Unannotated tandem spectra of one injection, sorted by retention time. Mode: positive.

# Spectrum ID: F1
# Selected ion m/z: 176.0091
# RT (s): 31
M/Z	intensity
69.9806	2.3
72.9911	2.7
76.9975	3.8
77.9871	7.4
80.9766	2.1
81.9979	2.9
86.0030	19.0
86.9935	12.3
94.9764	2.5
95.0089	100.0
95.9993	4.4
98.9752	2.1
99.0067	2.3
102.9515	3.5
104.0132	15.0
107.9889	1.9
109.9845	2.4
110.1391	2.8
116.0070	13.4
116.9980	5.3
125.0101	8.1
146.0085	10.0

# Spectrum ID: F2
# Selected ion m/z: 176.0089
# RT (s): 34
M/Z	intensity
74.9735	2.7
76.9989	3.2
77.9857	9.9
86.0036	36.9
86.0409	2.9
86.1190	1.8
86.9965	9.5
95.0086	100.0
96.0109	6.2
97.0008	3.1
104.0139	26.7
106.9995	2.6
108.9991	3.1
109.9866	3.6
110.9930	1.7
116.0066	40.9
117.9955	3.3
118.9474	2.6
118.9917	2.9
125.0086	5.3
137.0016	4.1
146.0063	6.1

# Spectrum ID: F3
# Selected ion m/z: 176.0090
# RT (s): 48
M/Z	intensity
72.9417	1.8
76.9982	17.5
85.9842	9.7
86.0039	36.8
86.9932	18.6
91.9310	3.6
95.0081	100.0
96.0028	10.4
96.0851	2.8
97.9937	3.7
100.9849	4.0
104.0134	27.0
107.0009	3.3
116.0043	9.2
116.9959	6.6
125.0092	2.3
146.0083	3.0

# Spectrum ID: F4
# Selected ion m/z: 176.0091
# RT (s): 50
M/Z	intensity
77.9874	7.3
86.0017	40.1
86.9928	19.7
89.0036	5.8
89.9869	4.2
95.0087	100.0
95.9997	22.6
104.0144	20.6
116.0044	40.4
118.9436	2.3
118.9918	2.0
136.9570	3.5
146.0077	17.8

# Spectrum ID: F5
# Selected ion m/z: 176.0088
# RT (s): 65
M/Z	intensity
76.9973	23.5
86.0049	22.3
86.1025	6.7
86.9960	13.6
95.0094	100.0
96.0142	8.4
97.9939	13.4
98.9849	9.0
103.9773	4.5
104.0127	29.8
106.9304	4.9
107.9655	4.2
107.9983	3.8
108.0607	3.1
116.0064	17.5
120.9638	4.7
125.0099	7.8
126.0071	7.2
128.0123	5.5
146.0101	5.2
147.0098	6.5
152.9882	4.3

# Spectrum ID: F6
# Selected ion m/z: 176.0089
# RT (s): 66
M/Z	intensity
76.9810	5.8
76.9968	16.4
77.9871	4.0
86.0038	41.4
86.9956	5.1
95.0089	100.0
95.8761	3.1
95.9986	3.6
97.0000	6.0
99.0052	3.4
104.0156	27.5
106.9996	12.2
107.9918	11.6
109.9818	3.1
110.9841	3.7
116.0057	34.1
118.0012	3.6
118.9879	3.4
119.9202	3.5
125.0118	12.0
136.9505	3.2
146.0074	5.1

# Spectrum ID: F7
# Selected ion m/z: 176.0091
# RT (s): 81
M/Z	intensity
76.9963	26.9
77.9895	14.0
79.0240	16.0
81.9962	7.4
85.9850	7.2
86.0016	15.3
86.9912	5.9
87.9952	5.2
93.0470	4.9
94.9883	4.7
95.0094	100.0
95.9975	17.3
97.0059	5.4
97.9964	2.2
104.0149	16.9
107.0025	5.7
108.0111	5.8
109.9934	6.5
116.0056	25.7
125.0094	15.4
125.1319	3.0
146.0102	8.8

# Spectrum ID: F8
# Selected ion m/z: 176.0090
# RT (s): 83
M/Z	intensity
76.9978	5.0
77.9857	13.3
78.0149	4.8
79.0183	4.8
79.9870	3.5
86.0039	68.6
86.9983	8.4
95.0090	100.0
96.0028	24.4
103.9738	8.6
104.0146	72.8
116.0060	50.4
116.9973	5.3
118.0023	6.7
118.9934	5.1
125.0092	11.5
146.0121	7.7
171.0010	5.5

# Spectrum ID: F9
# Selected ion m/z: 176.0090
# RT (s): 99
M/Z	intensity
72.9895	3.5
76.9984	19.1
77.9867	4.5
86.0037	27.3
86.9939	12.0
87.9993	5.1
91.9776	3.4
95.0091	100.0
96.0058	8.9
104.0135	18.2
105.0095	3.6
107.0003	6.4
108.0101	3.0
108.9923	4.0
116.0057	10.7
116.9679	2.1
117.0026	2.9
120.9915	3.6
125.0118	6.6

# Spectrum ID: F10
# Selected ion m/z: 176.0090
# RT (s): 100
M/Z	intensity
70.0048	4.6
70.0631	2.8
76.9977	21.1
86.0026	27.3
86.9936	20.1
95.0093	100.0
96.0076	4.6
96.9988	4.9
104.0123	16.2
105.0131	8.9
106.9983	6.5
108.9947	5.7
114.8549	5.9
116.0051	21.5
116.9963	5.0
125.0103	13.6
136.9717	4.8
137.0004	4.6
146.0061	16.2

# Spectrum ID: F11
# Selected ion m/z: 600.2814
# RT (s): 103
M/Z	intensity
84.0801	1.9
203.0962	2.4
204.0829	2.0
241.1135	5.6
257.1096	4.7
285.1012	5.9
300.1129	4.0
303.1133	12.0
323.1569	1.5
324.1118	1.7
368.1736	22.1
369.1774	2.3
385.2021	6.1
386.1923	2.7
439.2145	6.7
440.2168	3.1
449.1945	2.6
467.2138	12.9
468.2143	3.7
582.2667	5.8
583.2809	1.8
600.2824	100.0

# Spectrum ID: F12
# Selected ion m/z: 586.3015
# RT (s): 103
M/Z	intensity
200.0851	2.6
204.0798	2.5
218.0924	1.9
241.1171	3.3
257.1112	5.3
285.0958	1.6
300.1147	1.8
303.1179	4.3
344.1750	1.6
367.2050	1.9
368.1758	17.8
380.1718	1.9
385.2027	8.3
407.1868	4.0
425.2061	2.0
426.1870	3.3
439.2103	8.0
449.1998	2.7
467.2047	5.8
476.4800	1.6
558.3129	1.7
586.3052	100.0

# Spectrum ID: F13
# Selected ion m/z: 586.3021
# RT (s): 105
M/Z	intensity
128.0691	3.2
204.0843	1.7
241.1081	4.0
242.0998	1.7
258.0994	1.9
285.1033	2.5
300.1095	3.0
303.1181	2.1
344.1764	1.5
367.1966	1.4
368.1735	17.1
369.1721	2.8
385.2021	9.4
386.1766	3.8
407.1874	1.8
408.1620	1.3
425.1979	2.1
439.2037	3.3
467.2094	8.4
468.2132	1.4
469.2514	1.6
586.3042	100.0

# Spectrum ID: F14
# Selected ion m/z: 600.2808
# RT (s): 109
M/Z	intensity
84.0800	1.4
203.0959	2.4
204.0825	2.6
241.1115	7.3
257.1074	3.6
285.1033	8.6
300.1116	2.4
303.1136	6.1
341.1617	1.2
367.1992	2.0
368.1745	24.9
369.1766	3.7
385.2034	8.6
386.1866	3.1
439.2126	11.0
440.2148	2.3
449.1978	2.0
467.2094	13.0
468.2054	2.6
582.2719	5.1
583.2747	1.7
600.2830	100.0

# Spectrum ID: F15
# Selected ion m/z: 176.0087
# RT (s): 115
M/Z	intensity
76.9027	3.4
76.9972	5.7
86.0038	32.7
86.9946	4.9
91.0005	7.5
95.0095	100.0
96.0077	5.8
97.9912	3.0
102.9344	2.7
104.0142	33.4
116.0053	53.9
125.0089	2.6
138.9770	1.8
146.0141	7.0

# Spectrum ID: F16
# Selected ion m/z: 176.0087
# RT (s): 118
M/Z	intensity
77.0018	5.6
77.9883	9.2
78.8827	1.6
80.9908	2.7
86.0032	32.1
86.9901	14.9
95.0084	100.0
95.9986	9.1
98.0206	3.1
99.0039	5.8
104.0152	48.3
106.8451	3.8
107.0060	4.3
109.9883	2.7
116.0035	13.2
118.9925	4.8
125.0090	12.4
137.0016	3.6
146.0067	19.5

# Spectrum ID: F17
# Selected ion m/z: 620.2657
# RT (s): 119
M/Z	intensity
102.9014	0.8
107.0495	11.4
108.0512	1.1
115.0427	1.1
124.1128	0.9
127.0366	1.9
145.0489	1.8
184.0924	0.9
188.0433	0.9
201.1222	1.5
226.0407	0.8
289.0586	0.8
297.0731	0.8
302.0689	0.8
315.1510	0.9
324.1735	1.9
325.1768	1.0
337.0230	0.8
343.0832	1.1
602.2247	0.8
602.2650	1.6
620.2679	100.0

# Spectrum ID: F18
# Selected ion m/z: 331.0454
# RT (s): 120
M/Z	intensity
117.0362	7.8
123.0054	7.5
131.0496	6.0
139.0030	19.6
147.0445	4.2
149.0541	3.7
151.0411	18.7
155.0606	4.8
160.0785	5.2
173.0242	4.8
177.0511	7.5
186.0172	4.0
201.0567	12.6
204.0418	5.6
216.0303	5.8
233.0419	9.5
243.0306	6.0
260.0335	4.6
303.0479	20.4
304.0587	3.9
316.0291	4.9
331.0469	100.0

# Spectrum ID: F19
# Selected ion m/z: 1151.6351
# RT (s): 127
M/Z	intensity
84.0799	8.1
102.0916	14.6
144.1015	36.1
154.0844	4.3
165.1031	7.8
183.1149	3.1
184.0983	3.0
201.1241	95.0
202.1247	7.7
243.1351	100.0
244.1393	13.6
283.1288	5.0
301.1436	2.9
334.1985	39.2
335.2012	6.7
401.2420	5.7
443.2516	49.1
444.2574	11.6
445.2570	2.7
576.3281	75.8
577.3299	15.2
578.3268	3.8

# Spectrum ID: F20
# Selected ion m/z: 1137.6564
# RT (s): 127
M/Z	intensity
102.0910	14.5
144.1002	19.5
145.1055	5.2
165.1029	5.5
166.0972	6.8
184.0914	4.9
201.1230	90.4
202.1203	4.6
243.1350	100.0
244.1377	13.7
283.1310	5.2
320.2207	17.7
334.1948	14.1
335.2019	5.1
361.2538	5.5
401.2391	4.2
443.2509	45.2
562.2953	7.7
562.3478	36.2
563.3507	20.4
576.3287	47.2
577.3242	8.4

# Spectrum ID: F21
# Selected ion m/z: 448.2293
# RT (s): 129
M/Z	intensity
82.0650	4.7
87.0442	8.1
100.0440	3.9
102.0934	13.4
115.0385	35.4
116.0328	5.2
132.0790	11.2
138.0947	5.5
154.0460	10.4
155.0824	8.2
158.1162	10.0
166.0842	6.2
184.0947	17.9
197.0915	100.0
201.1253	21.3
225.0873	47.5
283.1294	15.2
287.0561	61.5
288.0590	6.5
301.1392	7.1
315.1587	23.9
316.1716	4.1

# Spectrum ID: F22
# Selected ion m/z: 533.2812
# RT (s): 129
M/Z	intensity
84.8645	5.9
86.0952	9.4
102.0592	5.2
115.0394	100.0
116.0697	6.3
134.9886	6.0
146.0730	4.7
154.0888	4.5
166.0850	10.1
176.0779	5.0
184.0976	21.4
201.1243	31.9
202.0941	7.5
202.1317	8.2
219.1336	8.2
273.1475	5.2
283.1198	6.1
301.1416	14.0
315.1558	48.3
316.1632	4.6
352.1524	4.4
515.2214	4.5

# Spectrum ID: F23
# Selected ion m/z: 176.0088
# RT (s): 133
M/Z	intensity
77.0025	12.7
78.9938	6.5
85.9879	5.4
86.0027	32.2
86.9926	13.1
88.8767	3.2
95.0092	100.0
96.0049	5.3
96.9995	5.2
97.9963	6.1
102.9521	5.2
104.0125	22.5
107.0023	10.1
108.9935	5.2
116.0054	9.8
117.0027	3.5
118.9475	5.6
119.9172	2.9
136.9560	3.4
146.0127	4.9

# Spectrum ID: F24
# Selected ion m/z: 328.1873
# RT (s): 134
M/Z	intensity
84.0803	17.1
86.0964	4.1
100.0749	100.0
101.0758	10.2
106.0648	4.6
118.0611	5.3
124.0741	37.2
126.0915	4.4
135.0578	3.7
153.0992	4.3
163.0452	2.4
183.1178	17.5
184.1213	7.4
197.0901	3.7
208.1002	5.4
217.0095	3.5
283.1776	3.8
311.1542	3.8
328.1843	14.7

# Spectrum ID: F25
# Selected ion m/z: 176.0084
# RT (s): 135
M/Z	intensity
74.9719	14.0
76.9966	9.1
77.9830	12.9
78.0153	9.4
86.0041	57.5
86.9919	22.4
95.0067	78.7
96.0015	12.1
97.9949	9.3
102.9554	11.7
104.0123	86.1
106.8877	11.1
107.0023	22.5
107.9901	12.5
109.9861	11.6
116.0038	100.0
117.0023	14.6
120.0010	9.7
120.9623	5.7
125.0156	14.9
137.0067	13.9

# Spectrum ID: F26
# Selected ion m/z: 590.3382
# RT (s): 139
M/Z	intensity
84.0820	7.3
88.0384	5.7
100.0409	9.5
102.0915	37.6
112.0388	6.7
119.0479	6.3
144.1003	33.4
147.0447	100.0
148.0461	12.5
154.0820	5.5
165.1046	6.5
184.0966	10.5
201.1226	55.4
202.1266	5.1
243.1331	90.1
244.1378	5.5
283.1217	6.0
309.0974	42.0
348.2109	32.2
443.2478	20.7
444.2533	7.3
590.3434	11.7

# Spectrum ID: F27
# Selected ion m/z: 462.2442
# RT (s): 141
M/Z	intensity
87.0430	5.9
102.0903	34.5
115.0389	100.0
126.0908	10.0
131.0676	6.4
153.0186	7.3
158.0599	5.9
168.0998	7.0
175.0915	5.8
184.0981	29.3
198.0826	8.9
201.1271	12.7
205.1023	6.5
216.1268	10.8
230.0978	6.5
249.0844	8.6
254.0147	9.3
263.0809	7.9
264.1109	6.1
305.0691	5.9
310.1459	5.8
315.1559	85.4

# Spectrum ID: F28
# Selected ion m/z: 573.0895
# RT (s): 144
M/Z	intensity
84.0444	2.5
102.0920	2.5
107.0421	3.2
141.1114	1.6
146.0362	2.0
147.0451	4.2
152.0174	1.7
217.0509	1.6
243.1354	1.9
289.0290	6.3
300.0226	6.1
301.0325	21.9
302.0373	6.2
315.0442	2.5
331.0446	1.9
331.0836	1.5
332.0506	100.0
333.0550	23.1
361.2498	1.5
411.0382	69.3
412.0411	14.4
458.1105	2.0

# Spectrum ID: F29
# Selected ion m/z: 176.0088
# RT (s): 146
M/Z	intensity
72.9907	7.7
76.9968	16.0
77.9880	12.0
79.0195	2.5
86.0025	34.9
86.9921	8.4
95.0088	100.0
96.0009	14.0
97.9905	2.4
104.0133	40.9
107.0032	4.6
116.0049	26.2
116.1477	3.8
116.9895	2.9
118.0254	4.6
118.9329	2.7
137.0030	3.8
146.0048	5.0
147.0083	3.4

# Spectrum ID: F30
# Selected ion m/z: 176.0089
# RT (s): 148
M/Z	intensity
76.9428	5.3
76.9957	3.3
77.9900	2.9
85.9858	5.5
86.0024	37.3
86.0365	3.0
86.9917	3.9
87.0051	4.4
87.9948	3.4
94.9764	4.8
95.0083	100.0
95.9992	9.9
97.9981	8.4
99.0058	3.8
104.0126	34.0
106.9988	5.8
108.9957	3.1
109.9870	2.9
116.0053	43.9
116.9984	3.5
125.0078	6.1
125.1143	6.4

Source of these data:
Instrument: Maxis II HD Bruker q-TOF
Preparation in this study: Pooled pure compounds per plate column, analysed by LC-ESI-MS/MS on a Maxis II HD Bruker q-TOF in positive mode with one LC method.
Run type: standard
Material: 5-methoxy-2,2-dimethylpyrano[3,2-g]chromen-8-one
Project: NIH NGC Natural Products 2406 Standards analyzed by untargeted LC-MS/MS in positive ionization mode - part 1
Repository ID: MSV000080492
